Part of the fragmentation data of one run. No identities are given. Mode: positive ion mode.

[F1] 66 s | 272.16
58.066 4
84.081 2
126.103 10
128.082 2
170.092 24
188.103 5
210.124 3
211.108 4
212.140 21
213.143 2
240.134 21
254.150 45
255.153 4
272.160 100

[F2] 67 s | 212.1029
60.045 5
84.081 100
85.040 15
85.084 4
94.066 22
95.069 1
109.076 3
126.091 14
136.087 1
168.113 27
169.117 2
212.103 2

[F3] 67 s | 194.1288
58.066 3
70.066 10
84.081 43
85.077 19
110.060 24
111.056 6
116.930 3
124.112 3
150.092 4
151.123 6
166.134 7
166.995 4
185.006 4
194.129 100

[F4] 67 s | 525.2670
84.081 3
168.113 1
194.129 14
195.132 1
240.134 33
241.137 3
314.171 100
315.174 12

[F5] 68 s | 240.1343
84.081 17
84.960 8
126.103 2
156.077 9
162.973 6
176.118 4
178.134 3
180.113 10
180.984 4
182.093 2
194.129 16
222.124 34
223.127 3
240.134 100

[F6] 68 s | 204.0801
67.055 4
84.045 5
84.056 7
84.081 48
97.064 4
108.068 14
109.076 19
110.072 5
124.087 3
125.095 7
126.103 5
127.106 4
187.054 8
204.080 100

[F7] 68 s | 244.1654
82.065 2
84.081 2
109.076 5
126.103 2
138.102 2
142.097 4
154.097 14
168.113 3
186.123 4
194.129 2
212.139 3
226.155 15
227.161 3
244.165 100

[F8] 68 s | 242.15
56.050 2
63.901 4
84.045 21
84.081 82
85.085 4
116.071 9
117.055 3
126.103 13
159.076 42
180.113 5
184.108 3
210.124 11
212.139 8
242.150 100

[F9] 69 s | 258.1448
85.065 4
114.066 8
126.103 6
156.077 85
157.081 5
170.092 11
180.113 11
184.072 3
198.124 5
200.103 27
222.124 33
240.134 100
241.138 11
258.145 45

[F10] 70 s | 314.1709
84.081 17
100.051 3
166.135 3
178.134 5
180.113 8
184.108 8
190.134 4
194.129 71
195.133 5
196.144 2
222.124 8
240.134 100
241.138 9
314.171 96

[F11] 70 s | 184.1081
84.081 73
85.085 2
99.081 2
109.076 4
110.060 7
110.071 5
123.092 4
125.071 2
135.055 8
142.087 7
152.082 100
153.086 5
167.082 2
184.108 91

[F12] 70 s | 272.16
84.081 3
126.103 27
128.082 2
156.077 3
170.092 24
180.077 16
180.113 8
188.103 9
212.139 21
214.119 5
240.134 6
254.150 42
255.153 5
272.160 100

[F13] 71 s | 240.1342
84.081 20
84.960 7
126.103 8
156.077 4
162.974 5
166.097 13
180.113 15
180.984 4
181.117 2
182.092 6
194.129 5
222.124 24
223.127 5
240.134 100

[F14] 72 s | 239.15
84.081 34
109.076 3
126.103 16
152.118 2
156.077 6
164.082 3
166.097 10
178.133 3
180.113 55
182.092 11
194.129 10
208.108 5
222.124 100
223.127 6

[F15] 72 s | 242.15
84.045 6
84.081 44
84.960 9
85.084 8
114.092 23
126.103 57
140.082 13
159.076 14
181.117 6
184.108 94
185.111 7
223.127 16
224.142 7
242.150 100

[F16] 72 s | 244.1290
75.045 9
84.081 22
98.097 2
109.076 1
114.092 3
119.034 10
126.103 100
127.106 6
154.097 2
166.995 2
168.113 5
185.005 2
185.112 1
226.155 3

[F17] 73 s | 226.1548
84.081 1
110.071 1
124.087 1
142.097 13
143.101 1
152.082 4
168.113 3
170.092 2
182.129 1
194.129 4
208.090 1
208.144 1
209.152 2
226.155 100

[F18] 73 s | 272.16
84.081 9
99.081 12
114.091 55
126.103 100
127.106 5
131.118 6
156.077 12
170.092 10
194.129 9
212.139 12
214.118 21
240.134 17
254.150 20
272.160 50

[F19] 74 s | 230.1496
58.066 3
84.081 1
126.103 3
128.082 1
144.113 3
166.134 1
184.144 100
185.148 9
194.129 14
195.132 1
212.139 19
213.143 2
230.150 31

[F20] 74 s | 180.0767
67.055 2
82.066 3
84.081 1
109.076 16
110.060 83
111.055 3
111.064 4
114.030 10
125.071 1
135.055 2
138.055 1
152.082 16
180.077 100

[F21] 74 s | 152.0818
67.055 3
68.050 2
69.009 5
82.066 5
84.081 36
107.061 2
109.076 2
110.060 46
110.071 15
111.063 2
124.051 2
125.071 12
135.055 3
152.082 100

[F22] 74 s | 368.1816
84.081 11
126.102 14
164.082 23
204.113 26
206.128 66
222.124 8
232.108 75
233.114 18
262.118 8
274.119 12
292.129 62
293.131 9
350.169 12
368.182 100

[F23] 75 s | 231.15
58.066 4
84.081 1
85.065 1
126.103 3
128.082 2
144.113 3
166.134 1
184.145 100
185.148 23
194.129 15
195.132 3
212.139 18
213.143 5
231.153 8

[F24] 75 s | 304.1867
58.066 10
84.081 4
85.065 8
126.103 100
127.106 5
166.134 21
194.129 14
212.140 65
213.143 6
214.083 3
246.091 8
258.181 37
259.185 5
304.190 11

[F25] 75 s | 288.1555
114.067 5
126.103 3
156.077 27
170.093 14
196.108 4
198.087 4
215.090 6
230.114 100
231.117 8
238.119 3
256.129 32
257.133 3
270.145 2
288.156 31

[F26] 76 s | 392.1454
85.065 5
98.035 6
100.051 49
126.066 3
126.103 9
140.082 24
149.023 11
184.108 100
185.112 6
191.034 7
209.045 6
290.077 7
308.088 15
392.145 16

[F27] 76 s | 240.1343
84.081 5
84.960 8
110.060 3
156.077 5
162.974 6
180.113 40
180.984 6
181.117 3
182.093 4
194.129 4
205.097 9
222.124 100
223.127 12
240.134 27

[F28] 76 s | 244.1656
58.066 9
84.081 6
85.065 4
102.092 3
114.092 5
126.103 11
160.108 3
168.113 10
183.113 9
198.160 7
211.155 4
226.155 44
227.158 5
244.165 100

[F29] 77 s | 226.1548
72.081 4
85.065 3
114.103 2
142.098 25
143.102 1
170.092 2
182.129 3
198.160 1
208.144 1
226.155 100

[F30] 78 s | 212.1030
84.081 10
109.076 1
110.060 4
110.071 3
125.071 2
126.102 1
152.082 100
153.085 6
212.103 3

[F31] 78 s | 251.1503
84.081 100
85.065 3
85.084 4
91.058 2
126.103 9
138.103 6
143.081 4
168.077 56
169.080 3
191.179 2
206.129 3
222.124 3
234.123 3
251.150 58

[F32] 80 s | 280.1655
84.081 54
85.065 9
109.076 32
126.102 4
149.023 5
154.086 11
170.092 29
177.102 5
179.081 3
196.108 15
205.097 47
262.155 100
263.158 11
280.165 54

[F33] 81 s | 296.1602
84.081 5
117.055 8
126.103 3
152.118 6
153.018 4
154.097 7
164.082 3
166.098 4
180.113 100
181.117 7
206.128 4
222.124 23
268.165 11
296.160 29

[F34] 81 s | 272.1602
99.081 41
114.066 7
126.103 6
156.077 42
170.092 10
180.113 29
182.092 24
194.129 4
214.118 37
222.124 100
223.127 9
240.134 38
254.150 28
272.160 28

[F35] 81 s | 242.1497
58.066 4
69.070 4
79.055 1
84.081 11
84.960 2
96.081 100
97.084 5
126.103 4
138.103 36
139.106 2
152.082 2
174.087 5
210.124 7
242.150 10

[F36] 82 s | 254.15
58.066 16
84.045 5
84.081 51
99.081 13
126.103 24
138.066 12
172.108 15
176.118 5
179.082 15
180.113 9
194.129 9
222.124 27
236.139 14
254.150 100

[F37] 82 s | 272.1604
99.081 45
114.066 19
156.077 88
170.092 25
180.113 35
182.092 29
214.119 69
215.122 14
222.124 100
223.127 26
240.134 58
241.137 17
254.150 27
272.160 35

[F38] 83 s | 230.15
58.066 7
67.055 2
84.081 13
85.065 5
85.085 2
94.065 1
109.076 2
126.103 100
127.106 6
180.113 1
184.144 3
221.115 1
222.123 1
230.150 12

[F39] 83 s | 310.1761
84.081 8
110.097 3
112.112 3
126.103 15
140.107 2
156.102 3
184.096 3
220.181 3
246.160 2
248.175 3
264.170 13
292.165 18
293.169 3
310.176 100

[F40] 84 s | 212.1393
58.066 1
69.034 2
84.081 15
109.076 1
126.103 7
166.134 100
167.138 8
194.129 29
195.132 3
212.139 18

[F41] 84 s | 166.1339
58.066 9
83.061 17
84.081 100
85.077 4
85.085 4
107.086 1
109.076 2
124.112 4
142.967 2
157.011 1
166.134 64

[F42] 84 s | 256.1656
126.103 5
134.956 14
150.951 10
152.967 5
166.134 7
178.946 7
184.108 49
197.116 6
210.124 73
211.127 7
224.139 21
225.147 53
226.151 6
256.166 100

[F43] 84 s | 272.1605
84.081 16
99.081 43
114.066 22
126.103 41
136.062 15
156.077 100
170.092 33
180.113 20
182.092 20
214.119 85
222.124 80
240.134 92
254.150 40
272.160 86

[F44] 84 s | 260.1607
58.066 12
84.081 3
85.065 9
126.103 44
142.098 9
182.129 14
206.129 4
210.124 19
214.155 100
215.158 9
228.134 17
231.124 5
242.150 6
260.161 21

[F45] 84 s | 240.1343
84.081 11
84.960 9
109.076 6
126.103 4
132.066 9
162.974 6
178.134 14
180.113 2
180.984 6
194.129 20
195.132 2
196.145 2
222.124 7
240.134 100

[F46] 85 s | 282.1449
83.050 4
84.081 52
85.065 3
109.076 8
112.076 15
126.103 100
127.107 4
129.055 3
178.122 5
190.098 3
200.103 4
220.144 7
246.124 6
282.145 28

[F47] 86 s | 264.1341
84.081 3
109.076 2
126.103 1
156.066 1
180.077 2
190.097 56
191.101 5
204.113 2
205.121 3
218.129 7
236.138 2
246.124 100
247.127 12
264.134 62

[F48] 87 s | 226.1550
68.050 6
84.081 60
85.085 3
100.076 2
101.060 2
111.056 3
125.071 2
126.103 4
142.098 11
143.082 48
144.086 2
182.129 2
194.129 4
226.155 100

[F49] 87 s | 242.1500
84.081 8
84.960 1
110.060 2
110.072 2
114.055 1
126.103 17
152.082 100
153.086 6
175.072 1
182.129 1
196.144 2
210.123 1
242.150 13

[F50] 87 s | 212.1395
65.093 2
69.034 2
84.081 15
109.076 2
126.103 7
138.091 1
142.098 16
152.082 2
166.134 100
167.137 8
180.113 4
194.129 28
195.132 3
212.139 23

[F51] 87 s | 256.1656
84.081 9
126.103 3
154.097 4
166.134 7
184.108 58
185.112 4
197.116 7
198.123 4
210.124 84
211.127 8
224.139 17
225.147 60
226.151 6
256.165 100

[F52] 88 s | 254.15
84.081 3
110.060 3
113.071 3
152.118 2
179.105 7
180.113 34
181.117 3
194.129 7
196.108 2
219.112 1
222.123 100
223.127 11
236.139 12
254.150 2

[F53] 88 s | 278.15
82.065 5
84.081 14
124.087 12
152.082 5
167.093 23
190.134 52
191.137 4
195.087 6
206.129 6
214.134 8
232.144 8
242.129 12
260.139 100
261.142 12

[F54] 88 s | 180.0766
82.066 2
84.081 8
109.076 24
110.060 29
110.071 11
125.071 13
134.956 2
135.055 7
152.082 100
152.117 5
153.086 5
157.011 2
174.985 1
180.077 65

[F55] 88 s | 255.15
84.081 4
110.060 4
113.071 4
152.118 3
179.105 9
180.113 40
181.116 7
184.108 7
194.129 8
210.123 11
222.123 100
223.127 24
225.147 7
236.139 13

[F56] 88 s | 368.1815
64.891 9
84.081 13
126.103 22
152.082 27
164.082 98
178.097 19
204.113 14
206.129 36
232.108 58
262.118 24
274.118 12
292.129 59
310.139 22
368.182 100

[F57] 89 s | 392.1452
57.071 9
84.081 84
100.051 50
126.103 54
140.082 23
149.023 74
150.027 8
166.098 8
184.108 100
185.112 8
204.113 11
290.078 8
308.087 12
392.145 38

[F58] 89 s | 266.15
84.081 14
109.076 5
112.076 6
115.076 2
126.103 2
130.086 3
165.102 2
182.092 6
220.145 3
238.155 20
239.160 2
248.139 73
249.143 9
266.150 100

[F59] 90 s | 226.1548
68.050 5
84.081 52
85.065 3
85.084 4
99.081 44
101.060 2
111.055 3
126.103 5
142.097 27
143.081 39
144.085 2
168.113 3
194.129 4
226.155 100

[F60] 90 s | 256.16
84.081 28
85.085 15
156.077 4
167.138 5
180.113 5
181.117 9
194.129 28
195.132 100
196.135 14
210.124 3
222.124 4
223.127 30
224.129 6
237.143 5

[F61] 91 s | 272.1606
67.055 3
99.081 40
126.103 5
156.077 12
180.113 32
182.092 21
212.140 2
214.119 4
222.124 100
223.127 10
240.135 8
254.150 25
255.154 3
272.161 14

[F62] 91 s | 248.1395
84.081 7
85.065 2
109.076 2
126.103 5
164.082 3
202.134 6
203.118 2
204.113 5
213.102 3
215.106 3
220.144 3
230.129 58
231.132 6
248.139 100

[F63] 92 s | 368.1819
84.081 11
123.055 9
126.103 58
152.082 7
164.082 21
178.098 100
179.101 7
232.108 23
262.119 26
292.129 29
310.140 9
322.176 10
350.171 13
368.182 90

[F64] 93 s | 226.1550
68.050 3
84.081 28
85.065 6
99.081 3
126.103 5
131.086 2
142.097 14
143.081 20
149.096 3
191.106 3
194.129 5
206.129 2
208.145 9
226.155 100

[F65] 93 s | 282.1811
99.081 6
100.051 31
126.103 7
140.082 13
170.129 6
180.113 14
184.108 24
198.124 67
204.113 5
206.129 14
236.175 20
238.155 6
264.170 11
282.181 100

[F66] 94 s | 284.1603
84.081 51
126.102 6
178.097 40
190.097 16
192.113 14
205.085 6
219.100 8
220.108 29
224.139 85
225.143 8
234.124 12
252.134 38
266.150 40
284.160 100

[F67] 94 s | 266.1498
84.081 12
109.076 3
112.076 5
115.075 2
126.103 2
130.086 3
182.092 5
220.144 4
230.129 1
238.155 17
239.159 2
248.139 63
249.142 7
266.150 100

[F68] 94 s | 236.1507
68.050 2
84.081 79
85.084 4
126.102 2
128.082 3
153.077 55
154.081 3
161.107 2
193.145 8
206.129 45
207.132 4
219.124 34
220.128 4
236.152 100

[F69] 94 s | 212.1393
67.055 3
84.081 13
99.081 10
107.049 3
126.103 7
142.097 100
143.101 5
152.082 6
166.134 60
167.070 6
167.137 5
180.113 6
194.129 19
212.139 20

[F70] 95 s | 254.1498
84.081 22
86.060 2
96.081 4
126.103 1
138.103 2
146.081 2
166.133 3
180.113 4
194.129 68
195.132 5
222.124 14
223.127 2
236.139 4
254.150 100

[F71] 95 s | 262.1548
84.081 18
109.076 34
110.060 5
110.080 2
126.091 2
126.103 2
152.082 25
154.086 38
155.090 3
178.097 11
218.129 9
234.159 6
244.144 4
262.155 100

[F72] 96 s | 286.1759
84.081 11
99.081 36
156.077 11
170.092 7
188.103 18
208.108 12
211.108 13
222.124 8
226.155 35
228.134 14
240.135 8
254.150 65
269.128 13
286.176 100

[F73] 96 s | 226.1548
84.081 13
109.076 4
138.103 10
142.098 4
143.082 8
150.103 4
168.113 5
176.118 10
181.050 7
191.142 4
194.129 8
206.129 5
208.145 11
226.155 100

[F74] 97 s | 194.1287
69.034 35
84.081 100
85.085 3
86.060 13
109.076 17
110.060 3
110.071 2
127.087 4
139.087 9
152.107 14
159.092 2
166.134 3
177.102 3
194.129 94

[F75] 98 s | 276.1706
84.081 21
85.065 1
85.085 1
126.103 4
151.075 1
184.108 2
218.129 2
230.140 1
230.165 1
258.160 5
259.163 1
261.147 5
262.151 1
276.170 100

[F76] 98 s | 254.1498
84.081 22
126.103 5
152.081 2
166.134 3
180.113 7
194.129 67
195.132 7
196.107 2
206.129 3
222.124 20
223.127 2
224.139 2
236.139 4
254.150 100

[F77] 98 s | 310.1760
84.081 7
112.112 3
126.103 7
140.107 3
156.102 3
184.096 3
206.128 6
246.160 3
248.175 5
264.170 25
265.174 3
292.165 27
293.169 4
310.176 100

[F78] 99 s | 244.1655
58.066 24
85.065 8
99.081 7
114.091 9
126.103 20
142.098 47
166.134 10
194.129 31
198.160 100
199.163 10
212.139 65
213.143 7
226.155 6
244.166 31

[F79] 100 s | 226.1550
73.065 4
84.081 42
99.081 3
109.076 4
126.103 28
138.102 9
150.102 3
152.082 3
168.113 4
176.118 7
191.142 4
194.129 6
208.144 10
226.155 100

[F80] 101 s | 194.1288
58.066 3
69.034 29
84.081 78
85.084 3
86.060 10
87.045 3
109.076 13
110.060 3
110.072 2
127.087 2
139.086 11
152.107 13
166.133 5
194.129 100

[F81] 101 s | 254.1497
84.081 19
126.103 7
164.081 4
170.092 4
179.105 61
180.113 55
181.117 4
194.129 43
196.108 13
204.112 3
222.124 100
223.127 14
236.139 5
254.150 67

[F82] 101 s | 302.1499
84.081 21
126.103 7
164.082 4
204.113 39
205.120 6
232.108 23
238.119 8
246.160 11
260.139 5
274.155 35
275.158 5
284.139 11
287.127 7
302.150 100

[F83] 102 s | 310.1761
64.009 7
84.081 20
126.103 12
180.113 7
192.113 8
204.113 9
210.124 6
222.124 7
232.144 7
248.176 6
252.134 40
264.170 17
292.165 26
310.176 100

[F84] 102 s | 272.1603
114.066 5
126.103 4
156.077 19
170.092 34
180.113 25
197.116 3
198.123 9
214.118 3
222.123 37
223.127 4
240.134 100
241.137 10
254.150 15
272.162 8

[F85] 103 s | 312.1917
84.081 4
85.065 2
126.103 9
182.128 3
184.108 2
210.124 17
222.124 2
228.134 16
236.175 3
266.186 4
268.165 4
280.166 2
294.181 10
312.192 100

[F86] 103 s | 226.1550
67.055 4
69.070 8
84.081 64
112.087 13
126.103 12
142.098 9
143.082 9
166.134 59
167.138 5
168.113 4
194.129 21
208.144 9
211.111 4
226.155 100

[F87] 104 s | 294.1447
84.081 11
109.076 19
110.060 53
114.030 7
126.103 11
152.082 11
180.077 83
181.083 10
206.092 100
207.096 9
232.144 11
248.139 28
276.134 11
294.145 73

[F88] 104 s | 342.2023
57.034 6
72.081 2
84.081 3
85.065 2
117.055 100
118.058 4
126.103 4
142.097 19
145.049 4
180.150 2
182.129 2
208.144 3
310.176 1
342.202 25

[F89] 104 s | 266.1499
84.081 42
109.077 2
140.082 2
161.107 5
178.134 6
189.102 4
205.117 2
206.129 100
207.132 10
216.113 8
234.124 3
247.163 2
248.140 5
266.150 56

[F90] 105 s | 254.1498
84.081 69
85.065 9
126.103 80
129.054 7
178.134 8
179.105 11
180.113 24
192.113 12
194.129 79
208.144 7
222.123 61
236.139 72
237.142 9
254.150 100

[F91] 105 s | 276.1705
84.081 21
85.065 1
85.084 1
109.076 1
126.103 3
151.075 1
168.102 1
206.130 1
230.165 1
248.176 1
258.160 4
261.147 4
262.151 1
276.170 100

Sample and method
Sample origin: Euphorbiaceae
Mass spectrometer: Q-Exactive Plus
Study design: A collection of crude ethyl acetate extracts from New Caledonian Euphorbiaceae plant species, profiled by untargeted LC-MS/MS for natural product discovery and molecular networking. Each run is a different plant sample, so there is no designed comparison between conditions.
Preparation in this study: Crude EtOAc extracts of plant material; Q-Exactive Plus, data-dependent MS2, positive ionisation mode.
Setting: New Caledonia
Extract: ethyl acetate
Material: plant crude extract
Method: Q-Exactive Plus, ddMS2, positive mode
Dataset: New Caledonian Euphorbiaceae part1
